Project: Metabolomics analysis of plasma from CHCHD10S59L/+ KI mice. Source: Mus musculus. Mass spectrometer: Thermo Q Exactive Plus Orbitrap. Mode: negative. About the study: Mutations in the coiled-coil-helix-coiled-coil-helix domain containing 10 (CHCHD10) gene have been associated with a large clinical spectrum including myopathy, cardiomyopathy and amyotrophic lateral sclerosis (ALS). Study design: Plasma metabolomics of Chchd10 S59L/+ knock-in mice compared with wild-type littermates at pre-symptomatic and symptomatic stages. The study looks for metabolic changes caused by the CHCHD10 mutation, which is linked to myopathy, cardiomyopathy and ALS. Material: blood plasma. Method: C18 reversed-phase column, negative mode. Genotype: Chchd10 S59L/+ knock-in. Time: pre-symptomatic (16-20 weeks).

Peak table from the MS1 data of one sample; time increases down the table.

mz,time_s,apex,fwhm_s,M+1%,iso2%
256.156,840,7.6e5,3,-,-
535.387,840,7.5e5,3,43,11
265.149,840,7.0e5,4,-,-
61.987,840,6.9e5,3,-,-
100.932,840,6.4e5,3,-,-
110.975,840,5.6e5,3,-,-
549.402,840,4.3e5,3,31,-
362.942,840,3.8e5,6,-,-
401.310,840,2.9e5,3,-,-
307.159,840,2.6e5,3,-,-
325.170,840,1.8e5,4,-,-
190.928,840,1.7e5,6,-,-
412.193,840,1.7e5,2,-,-
83.929,840,1.6e5,2,-,-
100.925,840,1.0e6,5,7,-
132.942,840,9.8e5,4,-,-
224.129,840,6.5e5,3,-,-
588.899,840,5.7e5,6,-,-
304.915,840,5.7e5,8,-,-
309.175,840,5.3e5,3,-,-
134.894,840,5.0e5,6,-,-
133.923,840,4.8e5,4,-,-
650.870,840,4.4e5,5,-,-
97.930,840,4.4e5,4,-,-
440.890,840,3.8e5,7,-,-
489.363,840,3.5e5,6,36,-
101.923,840,3.4e5,4,-,-
656.887,840,3.3e5,5,-,-
718.857,840,3.1e5,6,-,-
149.027,840,2.9e5,3,-,-
327.128,840,2.2e5,3,-,-
431.320,840,2.2e5,3,-,-
712.840,840,1.8e5,3,-,-
806.218,840,1.7e5,7,66,-
394.892,840,1.7e5,4,-,-
115.039,840,1.7e5,4,-,-
398.887,840,1.6e5,7,-,-
514.894,840,1.0e6,6,-,-
520.911,840,9.5e5,5,-,-
396.892,840,3.7e5,7,-,-
328.904,840,3.6e5,7,-,-
159.946,840,3.3e5,2,-,-
576.865,840,2.8e5,6,-,-
173.081,840,2.1e5,15,-,-
142.928,840,1.9e5,7,-,-
439.202,840,1.9e5,3,-,-
724.874,840,1.8e5,6,-,-
166.924,840,1.8e5,1,-,-
385.315,840,1.7e5,4,-,-
173.926,840,4.9e5,5,-,-
372.902,840,3.0e5,5,-,-
644.853,840,1.9e5,5,-,-
325.275,840,1.7e5,3,-,-
114.989,841,2.2e5,23,-,-
260.917,841,2.2e5,9,-,-
171.946,841,2.0e5,4,-,-
691.404,841,1.9e5,5,-,-
718.248,841,1.9e5,9,-,-
485.397,841,5.4e5,4,36,-
146.960,842,5.1e5,24,-,-
401.292,842,4.3e5,2,27,-
417.263,842,3.6e5,2,23,-
516.292,842,3.0e5,6,-,-
800.396,842,2.0e5,5,47,-
243.947,842,1.8e5,13,-,-
732.409,842,5.1e5,5,40,-
690.400,842,4.3e5,11,-,-
571.343,842,2.6e5,2,44,-
582.273,842,1.1e6,7,31,-
271.228,842,5.5e5,21,-,-
622.335,842,3.8e5,8,42,-
299.260,842,2.8e5,3,25,-
375.185,842,1.6e5,13,-,-
650.260,842,4.0e5,7,-,-
89.023,844,9.4e5,69,-,-
241.217,844,2.9e5,3,-,-
309.206,844,1.9e5,3,-,-
341.143,845,5.0e5,3,-,-
439.163,845,1.7e5,2,-,-
377.193,845,1.7e5,2,-,-
676.420,845,1.7e5,5,-,-
285.208,845,5.7e5,3,16,-
370.146,845,2.5e5,3,30,-
313.239,846,4.4e5,3,26,-
592.363,847,8.5e5,9,36,-
694.431,847,6.6e5,6,-,-
299.223,847,3.1e5,2,-,-
456.162,847,1.6e5,2,-,-
463.209,847,9.9e5,2,29,-
531.196,847,4.1e5,3,24,-
457.192,847,3.4e5,2,27,-
794.446,847,3.2e5,5,-,-
599.184,847,2.5e5,3,23,-
525.179,847,2.4e5,2,42,-
457.318,847,2.1e5,2,42,-
491.324,847,1.7e5,3,30,-
593.167,847,1.8e5,2,-,-
455.302,848,2.2e5,3,37,-
695.435,848,2.7e5,6,24,-
571.290,848,2.8e5,20,-,-
527.356,848,2.7e5,10,-,-
104.953,848,1.9e5,17,-,-
367.265,848,1.9e5,2,-,-
480.310,849,5.6e5,4,30,-
439.209,849,4.5e5,3,24,-
403.159,849,3.1e5,2,38,-
100.932,849,2.6e5,4,-,-
433.192,849,2.6e5,2,36,-
594.341,849,2.0e5,9,-,-
266.920,849,1.8e5,1,-,-
507.196,849,2.2e5,2,27,-
526.352,849,8.0e5,11,-,-
704.416,849,3.5e5,6,-,-
367.247,849,1.7e5,2,-,-
401.292,850,8.6e5,2,23,-
299.260,850,7.0e5,3,24,-
419.318,850,6.7e5,3,34,-
690.437,850,3.4e5,5,52,-
455.212,850,2.2e5,2,32,-
717.430,850,1.6e5,2,60,-
545.167,851,4.9e5,3,28,-
427.165,851,3.8e5,3,29,36
325.239,851,2.5e5,3,21,-
681.142,851,2.1e5,4,35,-
483.196,851,8.5e5,3,24,-
477.179,851,8.2e5,3,22,-
551.184,851,5.3e5,3,20,-
613.154,851,3.4e5,4,28,-
466.167,851,3.0e5,3,33,-
619.172,851,2.7e5,3,30,-
377.164,851,2.3e5,2,-,-
649.444,851,2.3e5,2,38,-
581.456,851,1.9e5,1,41,-
643.426,851,1.7e5,2,41,-
393.214,851,1.7e5,3,41,-
407.248,851,1.6e5,11,-,-
331.123,851,1.9e5,15,-,-
687.159,851,1.9e5,3,29,-
469.318,852,1.5e5,3,-,-
408.162,852,2.8e5,5,35,-
579.401,852,1.8e5,3,48,-
405.302,852,1.7e5,3,-,-
184.915,853,3.2e5,30,-,-
100.932,853,2.5e5,2,-,-
469.402,853,2.1e5,3,38,-
115.907,853,3.0e5,5,-,-
354.302,853,2.6e5,2,32,-
580.363,854,2.8e5,9,-,-
100.932,854,2.4e5,3,-,-
576.865,854,1.9e5,9,-,-
508.877,855,2.1e5,8,-,-
718.857,855,1.9e5,9,-,-
429.302,855,1.6e5,3,-,-
433.333,855,7.8e5,3,33,-
650.870,855,3.1e5,10,18,-
501.321,855,2.2e5,2,29,-
491.324,855,2.2e5,3,28,-
396.892,856,2.8e5,11,-,-
752.474,856,1.7e5,5,-,-
440.890,856,2.7e5,9,-,-
327.255,856,2.1e5,3,30,-
698.427,857,1.8e5,5,-,-
146.960,858,4.8e5,9,-,-
509.397,858,2.6e5,3,31,-
636.389,858,4.9e5,6,38,11
847.548,859,3.2e5,5,39,-
854.569,859,4.2e5,6,32,-
114.933,859,5.9e5,1,-,-
552.368,859,4.8e5,9,-,-
499.413,859,2.2e5,3,47,-
594.379,859,2.2e5,6,41,-
585.359,859,2.0e5,2,46,-
132.867,859,1.7e5,11,-,-
449.151,859,1.7e5,7,-,-
299.223,859,1.9e5,6,-,-
341.307,860,3.4e5,2,30,-
429.302,860,2.2e5,3,33,-
553.372,860,1.8e5,7,25,-
173.926,860,4.4e5,11,-,-
449.376,860,1.7e5,2,30,-
720.447,860,1.6e5,5,-,-
329.249,861,8.5e5,2,22,-
421.297,861,3.4e5,2,27,-
622.374,861,2.6e5,6,-,-
313.239,862,1.6e5,3,-,-
242.176,862,4.9e5,3,22,-
722.463,862,2.0e5,5,60,-
772.326,862,9.7e5,7,36,9
834.297,862,2.9e5,5,-,-
850.547,862,2.9e5,9,-,-
655.312,862,2.3e5,6,-,-
159.946,862,1.5e5,12,-,-
705.342,862,7.9e5,7,31,-
231.932,862,7.3e5,14,-,-
698.322,862,5.9e5,5,36,-
395.279,862,5.6e5,3,-,-
560.330,862,2.2e5,5,-,-
766.309,863,4.2e5,6,36,-
722.297,863,1.9e5,7,-,-
708.282,863,1.5e5,6,-,-
508.341,863,8.1e5,6,32,-
571.371,863,4.8e5,6,15,-
377.274,863,4.7e5,45,-,-
840.314,863,4.4e5,6,-,-
626.323,863,2.1e5,7,41,40
558.334,864,6.7e5,6,34,-
638.357,864,4.8e5,6,-,-
640.294,864,4.6e5,6,50,13
224.129,864,3.7e5,7,25,-
256.156,864,3.5e5,7,-,-
368.318,864,2.1e5,5,-,-
401.310,864,2.1e5,16,-,-
654.309,864,5.0e5,7,-,-
224.185,864,2.2e5,7,-,-
442.167,865,4.1e5,6,-,-
403.164,865,4.2e5,5,24,-
652.403,865,1.7e5,2,39,-
369.214,865,1.7e5,3,37,-
256.237,866,7.9e5,3,-,-
521.167,866,5.4e5,4,29,-
386.195,866,2.3e5,3,-,-
437.202,866,2.1e5,4,-,-
663.159,866,2.1e5,4,27,-
527.184,866,6.8e5,3,23,-
533.456,866,3.6e5,2,37,-
601.444,866,3.2e5,2,37,-
669.432,866,3.2e5,2,33,-
610.393,866,2.9e5,3,44,-
595.426,866,2.6e5,2,32,-
657.142,866,2.5e5,5,-,-
301.239,866,1.9e5,2,-,-
613.400,866,1.5e5,3,-,-
459.196,866,1.0e6,3,22,-
453.179,866,8.1e5,4,23,-
595.171,866,3.5e5,4,26,-
353.165,866,2.8e5,4,20,-
663.414,866,2.6e5,3,69,-
731.402,866,2.1e5,3,54,-
799.390,866,1.9e5,2,-,-
305.249,866,6.2e5,3,20,-
737.419,866,1.7e5,2,51,-
405.160,866,1.6e5,4,-,-
341.270,867,1.9e5,3,-,-
589.154,867,4.1e5,5,-,-
400.157,867,2.3e5,5,-,-
399.255,867,2.2e5,3,25,-
447.334,867,3.8e5,2,24,-
329.249,868,3.8e5,3,26,-
384.162,868,3.7e5,7,-,-
402.302,869,2.0e5,2,-,-
732.447,869,1.9e5,6,-,-
375.255,869,3.1e5,2,28,-
281.143,869,2.7e5,10,-,-
509.344,869,1.6e5,2,-,-
114.933,869,7.1e5,10,-,-
698.321,870,2.7e5,8,-,-
242.176,870,1.1e6,2,15,-
479.375,870,1.9e5,3,48,-
114.933,871,6.3e5,2,-,-
678.436,871,2.5e5,5,-,-
834.297,871,1.9e5,5,-,-
840.314,871,3.0e5,7,-,-
339.164,871,1.7e5,15,-,-
473.283,871,1.5e5,2,-,-
337.239,871,2.1e5,3,30,-
704.453,872,5.2e5,6,44,-
351.255,872,4.4e5,3,31,-
662.366,872,3.1e5,6,44,-
766.309,872,2.5e5,7,39,-
498.931,872,6.0e5,10,-,-
508.877,872,2.6e5,7,-,-
61.987,872,2.0e5,44,-,-
173.926,873,3.9e5,5,-,-
305.249,873,5.4e5,3,25,-
595.382,873,6.6e5,8,-,-
499.365,873,2.5e5,3,35,-
710.463,874,2.4e5,5,37,-
453.272,874,2.3e5,3,26,-
740.474,874,1.8e5,6,-,-
596.385,874,1.6e5,10,-,-
186.113,875,1.6e5,4,-,-
361.167,876,9.7e5,21,-,-
547.182,876,5.8e5,3,29,-
295.176,876,4.6e5,20,-,-
468.183,876,4.3e5,4,33,-
683.158,876,2.8e5,5,-,-
431.175,876,2.3e5,2,21,-
725.446,876,2.1e5,6,39,-
486.215,876,2.0e5,4,-,-
114.989,876,1.9e5,6,-,-
395.230,876,1.7e5,3,35,53
479.195,876,7.5e5,3,25,-
553.199,876,6.6e5,3,25,7
615.170,876,5.2e5,3,24,-
429.180,876,4.6e5,3,-,-
621.187,876,4.0e5,3,21,-
327.255,876,3.7e5,3,25,-
426.172,876,2.7e5,3,38,-
689.175,876,2.3e5,3,-,-
789.450,876,1.8e5,2,36,-
463.218,876,1.8e5,3,37,-
653.475,876,2.5e5,2,44,-
715.445,876,2.3e5,2,33,-
585.488,876,2.2e5,2,43,-
647.458,876,2.2e5,2,47,-
721.463,876,2.2e5,2,-,-
485.212,877,1.0e6,3,-,-
355.265,877,4.3e5,3,31,-
563.506,877,1.6e5,2,31,-
113.988,877,6.0e5,14,-,-
751.145,877,2.1e5,3,-,-
410.177,877,3.2e5,6,-,-
115.932,877,2.3e5,3,-,-
724.442,878,5.4e5,7,-,-
429.155,878,3.1e5,19,-,-
403.307,878,2.7e5,2,25,-
693.456,879,4.2e5,6,-,-
513.428,879,1.7e5,2,26,-
848.532,879,1.6e5,7,-,-
760.440,879,2.0e5,6,45,-
362.171,879,1.7e5,15,-,-
114.933,879,6.9e5,18,-,-
692.452,879,1.0e6,6,-,-
718.432,879,1.6e5,12,47,-
497.142,881,1.6e5,11,21,-
146.960,881,4.2e5,23,-,-
331.265,882,3.1e5,2,-,-
341.180,882,2.0e5,12,-,-
754.489,885,5.1e5,6,-,-
328.904,885,2.4e5,28,-,-
114.989,885,2.1e5,9,-,-
145.923,885,3.1e5,27,-,-
722.463,885,2.0e5,6,-,-
582.379,886,9.5e5,14,-,-
755.492,886,2.3e5,7,-,-
596.335,886,1.7e5,3,46,-
97.930,887,2.6e5,69,-,-
650.367,887,1.8e5,14,-,-
100.932,887,2.7e5,24,-,-
327.255,887,4.2e5,3,28,-
583.382,887,3.4e5,15,22,-
832.537,887,2.7e5,14,-,-
313.239,888,9.9e5,3,18,-
866.579,888,2.0e5,19,-,-
381.226,888,1.7e5,3,-,-
732.448,889,1.5e5,7,-,-
834.553,889,6.1e5,5,43,19
146.960,891,5.0e5,7,-,-
467.287,892,1.8e5,4,37,-
407.318,892,2.9e5,3,23,-
307.265,892,3.0e5,3,22,-
433.334,892,2.5e5,3,43,-
146.960,893,5.1e5,32,-,-
114.989,893,2.0e5,9,-,-
100.925,893,5.2e5,66,-,-
850.547,893,2.5e5,7,-,-
173.926,896,4.8e5,25,-,-
101.923,896,1.7e5,20,-,-
142.928,896,1.7e5,19,-,-
353.270,896,1.9e5,3,30,-
858.554,897,2.1e5,7,54,-
830.521,897,3.7e5,7,51,-
339.255,897,2.6e5,2,30,-
355.322,897,1.1e6,3,25,4
423.310,898,1.9e5,3,37,-
437.307,898,6.8e5,2,36,-
342.873,899,1.8e5,38,-,-
114.933,900,6.6e5,19,-,-
465.305,900,2.5e5,16,-,-
119.034,900,1.9e5,40,-,-
114.989,901,2.0e5,4,-,-
100.932,901,7.8e5,1,-,-
117.924,901,5.8e5,93,-,-
644.852,901,2.6e5,21,-,-
835.556,901,6.6e5,6,39,7
712.840,902,2.2e5,16,-,-
159.946,903,1.6e5,25,-,-
786.845,903,2.3e5,12,-,-
724.874,903,2.2e5,16,-,-
718.857,903,3.5e5,15,-,-
856.537,904,2.4e5,11,-,-
597.398,904,1.8e5,3,-,-
412.193,904,3.0e5,6,-,-
420.243,904,2.5e5,3,-,-
555.215,905,4.3e5,4,-,-
84.989,905,3.9e5,89,-,-
224.129,905,2.3e5,10,-,-
753.161,905,2.0e5,5,-,-
428.188,905,3.5e5,4,-,-
691.191,905,2.7e5,4,-,-
419.240,905,7.7e5,4,-,-
413.223,905,7.0e5,4,-,-
487.227,905,5.6e5,3,-,-
623.203,905,3.5e5,4,27,-
329.270,905,1.7e5,2,-,-
481.211,906,4.7e5,4,26,-
583.110,906,2.6e5,9,-,-
114.989,906,2.1e5,11,-,-
666.454,906,1.8e5,2,44,-
431.196,906,3.7e5,4,21,38
